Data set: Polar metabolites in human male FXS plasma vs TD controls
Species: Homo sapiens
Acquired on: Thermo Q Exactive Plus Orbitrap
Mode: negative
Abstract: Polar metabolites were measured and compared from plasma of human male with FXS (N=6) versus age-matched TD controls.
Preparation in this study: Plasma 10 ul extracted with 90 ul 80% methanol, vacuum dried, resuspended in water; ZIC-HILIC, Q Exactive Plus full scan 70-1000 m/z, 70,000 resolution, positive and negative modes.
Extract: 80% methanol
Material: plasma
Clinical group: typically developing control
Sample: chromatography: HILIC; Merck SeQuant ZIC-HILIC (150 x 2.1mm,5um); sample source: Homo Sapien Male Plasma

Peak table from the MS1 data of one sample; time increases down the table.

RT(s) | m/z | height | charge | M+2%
502 | 86.023 | 2.8e5 | - | -
502 | 213.089 | 2.5e5 | - | -
502 | 305.099 | 2.2e5 | - | -
502 | 94.982 | 1.9e5 | - | -
502 | 137.939 | 1.7e5 | - | -
502 | 185.082 | 1.7e5 | - | -
502 | 299.008 | 1.7e5 | - | -
502 | 110.043 | 1.6e5 | - | -
502 | 74.992 | 1.5e5 | - | -
502 | 204.088 | 1.4e5 | - | -
502 | 123.019 | 1.4e5 | - | -
502 | 127.039 | 1.3e5 | - | -
502 | 208.028 | 1.3e5 | - | -
502 | 211.073 | 1.2e5 | - | -
502 | 243.062 | 1.2e5 | - | -
502 | 235.072 | 8.9e4 | - | -
502 | 257.115 | 7.6e4 | - | -
502 | 231.062 | 7.2e4 | - | -
503 | 475.100 | 2.7e5 | 1 | -
503 | 129.091 | 2.1e5 | - | -
503 | 447.038 | 1.9e5 | - | -
503 | 415.034 | 1.2e5 | - | -
503 | 140.034 | 9.2e4 | - | -
504 | 545.106 | 3.1e5 | - | -
504 | 122.024 | 1.9e5 | - | -
504 | 291.136 | 1.2e5 | - | -
505 | 603.260 | 7.9e4 | - | -
506 | 81.044 | 6.8e5 | - | -
506 | 171.498 | 4.9e5 | - | -
506 | 135.030 | 3.7e5 | - | -
506 | 138.066 | 2.9e5 | - | -
506 | 108.055 | 2.3e5 | - | -
506 | 165.077 | 1.2e5 | - | -
506 | 617.276 | 8.4e4 | - | -
506 | 261.073 | 4.0e5 | - | -
506 | 671.147 | 1.6e5 | - | -
506 | 243.100 | 9.1e4 | - | -
507 | 92.024 | 8.7e5 | - | -
507 | 133.051 | 8.1e5 | - | -
507 | 136.051 | 8.0e5 | - | -
507 | 90.008 | 7.8e5 | - | -
507 | 163.062 | 7.6e5 | - | -
507 | 105.045 | 6.7e5 | - | -
507 | 110.035 | 4.6e5 | - | -
507 | 95.024 | 4.2e5 | - | -
507 | 146.035 | 3.9e5 | - | -
507 | 160.051 | 3.6e5 | - | -
507 | 173.046 | 3.5e5 | - | -
507 | 189.077 | 3.5e5 | - | -
507 | 177.077 | 3.0e5 | - | -
507 | 202.073 | 2.8e5 | - | -
507 | 99.019 | 2.7e5 | - | -
507 | 134.071 | 2.6e5 | - | -
507 | 135.055 | 2.5e5 | - | -
507 | 120.019 | 2.4e5 | - | -
507 | 169.051 | 2.2e5 | - | -
508 | 369.061 | 5.7e5 | - | -
509 | 130.040 | 9.0e5 | - | -
509 | 121.040 | 8.9e5 | - | -
509 | 674.044 | 8.5e5 | 1 | -
509 | 120.056 | 8.5e5 | - | -
509 | 159.067 | 7.3e5 | - | -
509 | 107.024 | 7.2e5 | - | -
509 | 93.008 | 6.2e5 | - | -
509 | 162.066 | 5.8e5 | - | -
509 | 175.062 | 5.8e5 | - | -
509 | 172.062 | 5.7e5 | - | -
509 | 186.078 | 5.4e5 | - | -
509 | 147.067 | 5.2e5 | - | -
509 | 198.078 | 5.1e5 | - | -
509 | 144.056 | 4.7e5 | - | -
509 | 187.062 | 4.4e5 | - | -
509 | 124.050 | 4.2e5 | - | -
509 | 187.072 | 4.0e5 | - | -
509 | 149.046 | 3.9e5 | - | -
509 | 146.071 | 3.9e5 | - | -
509 | 157.097 | 3.4e5 | - | -
509 | 133.040 | 3.3e5 | - | -
509 | 173.082 | 3.2e5 | - | -
509 | 174.040 | 3.2e5 | - | -
509 | 190.073 | 3.2e5 | - | -
509 | 158.046 | 3.2e5 | - | -
509 | 119.024 | 3.0e5 | - | -
509 | 210.078 | 3.0e5 | - | -
509 | 116.024 | 2.7e5 | - | -
509 | 96.055 | 2.4e5 | - | -
509 | 183.067 | 2.3e5 | - | -
509 | 225.089 | 2.1e5 | - | -
509 | 164.046 | 2.1e5 | - | -
509 | 123.044 | 2.0e5 | - | -
509 | 228.089 | 2.0e5 | - | -
509 | 96.008 | 2.0e5 | - | -
509 | 212.094 | 1.5e5 | - | -
509 | 230.104 | 1.4e5 | - | -
509 | 241.084 | 1.4e5 | - | -
509 | 142.040 | 1.2e5 | - | -
510 | 164.939 | 4.3e5 | - | -
510 | 291.052 | 3.8e5 | - | -
510 | 257.022 | 2.6e5 | - | -
510 | 143.082 | 2.6e5 | - | -
